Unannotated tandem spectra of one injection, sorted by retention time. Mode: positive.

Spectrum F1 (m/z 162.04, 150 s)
55.94 | 6; 57.93 | 12
70.07 | 8; 73.03 | 100
82.02 | 5; 99.97 | 15
116.07 | 30; 143.95 | 5
144.07 | 8; 162.06 | 5
162.07 | 24; 162.08 | 21

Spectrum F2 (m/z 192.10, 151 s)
55.93 | 26; 72.94 | 30
100.93 | 18; 109.91 | 6
111.89 | 19; 116.93 | 13
132.90 | 100; 133.90 | 20
145.92 | 32; 150.90 | 14
150.92 | 7; 160.91 | 11
173.93 | 23; 178.92 | 71
191.95 | 16

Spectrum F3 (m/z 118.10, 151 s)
55.93 | 29; 56.94 | 8
58.06 | 56; 59.07 | 13
71.93 | 30; 72.94 | 100
76.93 | 5; 89.94 | 30
118.08 | 48; 118.10 | 6

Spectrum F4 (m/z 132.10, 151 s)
55.93 | 19; 62.93 | 9
71.93 | 8; 72.93 | 24
73.94 | 11; 89.94 | 10
90.90 | 100; 90.94 | 4
131.93 | 8

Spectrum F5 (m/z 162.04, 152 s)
57.94 | 9; 70.06 | 11
73.03 | 100; 98.96 | 6
99.97 | 12; 116.07 | 29
116.08 | 4; 127.98 | 4
144.07 | 6; 162.08 | 48

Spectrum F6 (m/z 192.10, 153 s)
55.93 | 24; 56.94 | 10
72.93 | 28; 100.93 | 39
132.90 | 100; 133.90 | 30
145.93 | 39; 150.92 | 100
160.91 | 70; 163.06 | 17
173.93 | 9; 178.91 | 100

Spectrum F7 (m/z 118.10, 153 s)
55.93 | 24; 57.93 | 7
58.06 | 52; 58.95 | 6
59.07 | 16; 71.93 | 27
72.94 | 100; 89.94 | 13
98.96 | 4; 118.09 | 51

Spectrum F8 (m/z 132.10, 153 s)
55.93 | 12; 61.93 | 4
62.93 | 7; 71.93 | 12
72.94 | 22; 73.94 | 12
89.94 | 4; 90.90 | 100
90.93 | 5; 102.96 | 8
113.96 | 7; 131.93 | 16

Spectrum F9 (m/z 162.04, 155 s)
57.93 | 13; 70.06 | 12
73.03 | 100; 98.96 | 16
99.97 | 10; 102.94 | 4
116.07 | 33; 162.08 | 19

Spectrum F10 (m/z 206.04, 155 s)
160.09 | 25; 206.10 | 100

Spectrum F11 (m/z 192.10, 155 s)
55.93 | 27; 56.94 | 6
100.93 | 12; 109.91 | 17
132.91 | 100; 145.93 | 15
150.90 | 10; 150.91 | 30
150.93 | 5; 160.91 | 20
160.92 | 5; 173.93 | 71
178.92 | 32; 191.94 | 17

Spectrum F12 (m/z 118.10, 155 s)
55.93 | 42; 57.93 | 5
58.06 | 68; 59.07 | 17
71.93 | 43; 72.94 | 100
89.94 | 21; 118.09 | 59

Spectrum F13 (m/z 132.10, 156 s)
55.93 | 21; 62.93 | 5
71.93 | 12; 72.93 | 20
73.94 | 11; 89.94 | 6
90.90 | 100; 90.94 | 14
113.95 | 5; 131.96 | 5

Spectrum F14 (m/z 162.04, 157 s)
57.93 | 6; 58.94 | 8
70.06 | 8; 73.03 | 100
98.96 | 16; 116.07 | 46
162.08 | 47

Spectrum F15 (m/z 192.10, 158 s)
55.93 | 23; 56.94 | 54
72.93 | 19; 100.93 | 41
128.91 | 23; 132.91 | 100
145.93 | 9; 150.90 | 41
160.91 | 39

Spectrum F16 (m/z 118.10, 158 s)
55.93 | 33; 57.94 | 9
58.06 | 71; 59.07 | 19
71.93 | 36; 72.94 | 100
89.94 | 18; 118.09 | 39

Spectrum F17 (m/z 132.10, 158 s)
55.93 | 17; 61.93 | 4
62.93 | 8; 72.93 | 26
73.94 | 12; 89.94 | 10
90.90 | 100; 90.94 | 10
113.96 | 7; 131.93 | 15

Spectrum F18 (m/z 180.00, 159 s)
121.01 | 100

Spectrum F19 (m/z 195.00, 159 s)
56.94 | 100

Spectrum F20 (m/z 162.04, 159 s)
57.93 | 15; 58.94 | 10
70.07 | 12; 73.03 | 100
82.01 | 8; 84.96 | 5
98.96 | 5; 99.96 | 7
116.07 | 16; 116.08 | 5
120.94 | 5; 126.89 | 4
144.07 | 16; 162.07 | 45

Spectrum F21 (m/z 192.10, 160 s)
55.94 | 26; 56.94 | 7
72.94 | 4; 100.93 | 25
101.94 | 30; 111.89 | 10
130.93 | 28; 132.90 | 100
133.91 | 46; 145.93 | 24
150.91 | 42; 160.90 | 28
178.92 | 66; 192.14 | 14

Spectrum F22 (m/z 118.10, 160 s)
55.93 | 34; 56.94 | 7
57.93 | 6; 58.06 | 60
58.94 | 4; 59.07 | 19
71.93 | 39; 72.94 | 100
89.94 | 28; 118.09 | 50

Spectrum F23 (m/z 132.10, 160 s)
55.93 | 13; 71.93 | 6
72.94 | 27; 73.94 | 10
90.90 | 100; 90.94 | 4
103.95 | 6; 113.96 | 6
131.93 | 18

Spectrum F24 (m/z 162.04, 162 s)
57.93 | 15; 58.94 | 4
70.06 | 9; 73.03 | 100
76.95 | 5; 98.96 | 16
99.97 | 8; 116.07 | 36
126.89 | 5; 126.97 | 12
133.91 | 6; 144.07 | 11
162.08 | 20

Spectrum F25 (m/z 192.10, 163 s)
56.94 | 4; 72.94 | 23
79.05 | 7; 100.91 | 15
100.94 | 5; 105.07 | 8
109.90 | 17; 130.92 | 100
132.90 | 25; 132.91 | 19
132.94 | 69; 133.90 | 12
145.93 | 13; 148.93 | 24
150.91 | 33; 150.93 | 23
158.93 | 41; 176.93 | 28
178.92 | 32; 191.94 | 7

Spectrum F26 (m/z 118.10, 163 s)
55.93 | 31; 58.06 | 45
58.95 | 6; 59.07 | 13
71.93 | 35; 72.94 | 100
89.94 | 15; 118.09 | 43

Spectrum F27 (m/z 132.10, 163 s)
55.93 | 21; 56.94 | 6
62.93 | 5; 71.93 | 8
72.94 | 26; 73.94 | 11
89.94 | 7; 90.90 | 100
90.94 | 4; 113.96 | 5
131.93 | 15

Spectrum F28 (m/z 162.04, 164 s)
57.93 | 8; 58.94 | 5
69.96 | 6; 70.06 | 10
73.03 | 100; 76.95 | 8
84.95 | 7; 84.96 | 11
89.04 | 5; 98.96 | 17
99.97 | 22; 102.94 | 12
116.07 | 28; 116.08 | 4
126.97 | 5; 127.97 | 5
143.96 | 12; 144.00 | 18
144.07 | 5; 162.08 | 47

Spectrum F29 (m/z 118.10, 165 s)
55.93 | 35; 56.94 | 6
57.93 | 7; 58.07 | 57
58.95 | 4; 59.07 | 21
71.93 | 41; 72.94 | 100
77.02 | 11; 89.94 | 28
117.94 | 6; 118.09 | 62

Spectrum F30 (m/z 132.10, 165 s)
55.93 | 17; 56.93 | 4
62.93 | 7; 71.93 | 10
72.94 | 24; 73.94 | 17
89.94 | 5; 90.90 | 100
90.94 | 5; 113.96 | 13
131.93 | 25; 131.97 | 5

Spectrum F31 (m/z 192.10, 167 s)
55.93 | 27; 56.94 | 22
72.93 | 13; 77.01 | 13
100.91 | 9; 130.92 | 100
132.90 | 26; 132.91 | 9
132.92 | 5; 132.93 | 19
132.94 | 22; 132.95 | 5
133.90 | 10; 145.93 | 12
150.92 | 11; 150.93 | 15
158.92 | 23; 160.91 | 8
173.93 | 12; 174.02 | 6
176.93 | 19

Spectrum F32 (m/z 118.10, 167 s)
55.93 | 29; 57.93 | 4
58.06 | 93; 59.07 | 29
71.93 | 34; 72.94 | 100
76.93 | 8; 77.02 | 6
89.94 | 18; 98.96 | 6
118.09 | 59

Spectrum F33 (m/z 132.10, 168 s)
55.93 | 14; 62.93 | 5
71.93 | 6; 72.93 | 39
73.94 | 15; 89.94 | 7
90.90 | 100; 90.94 | 6
113.96 | 5; 131.93 | 15

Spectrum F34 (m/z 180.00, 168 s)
99.97 | 12; 180.11 | 100

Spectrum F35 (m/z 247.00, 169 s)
156.88 | 12; 246.86 | 54
246.93 | 8; 247.11 | 100
247.14 | 15

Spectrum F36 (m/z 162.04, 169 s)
55.94 | 4; 73.03 | 100
98.96 | 13; 99.97 | 20
115.93 | 4; 116.07 | 43
143.96 | 5; 143.96 | 5
144.06 | 7; 162.06 | 15
162.08 | 23

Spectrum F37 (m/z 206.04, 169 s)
72.94 | 9; 73.03 | 78
131.92 | 37; 133.92 | 25
206.11 | 100

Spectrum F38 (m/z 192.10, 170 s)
55.93 | 19; 56.94 | 5
56.94 | 10; 72.94 | 58
100.93 | 29; 105.07 | 50
109.91 | 14; 130.92 | 100
130.94 | 22; 132.90 | 61
132.94 | 75; 133.06 | 15
135.07 | 30; 145.93 | 55
150.93 | 16; 158.93 | 65
162.06 | 16; 163.06 | 25
175.06 | 34; 176.93 | 77
178.92 | 65; 192.10 | 18

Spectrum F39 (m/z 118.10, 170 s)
55.93 | 26; 56.94 | 4
58.06 | 57; 59.07 | 18
71.93 | 41; 72.94 | 100
76.93 | 5; 89.94 | 36
118.09 | 53

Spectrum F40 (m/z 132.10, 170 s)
55.93 | 12; 62.93 | 6
71.93 | 11; 72.94 | 34
73.94 | 13; 89.94 | 10
90.90 | 100; 90.94 | 5
113.96 | 11; 131.92 | 8

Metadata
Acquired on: ABI Sciex 5600 TripleTOF
Run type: standard
Run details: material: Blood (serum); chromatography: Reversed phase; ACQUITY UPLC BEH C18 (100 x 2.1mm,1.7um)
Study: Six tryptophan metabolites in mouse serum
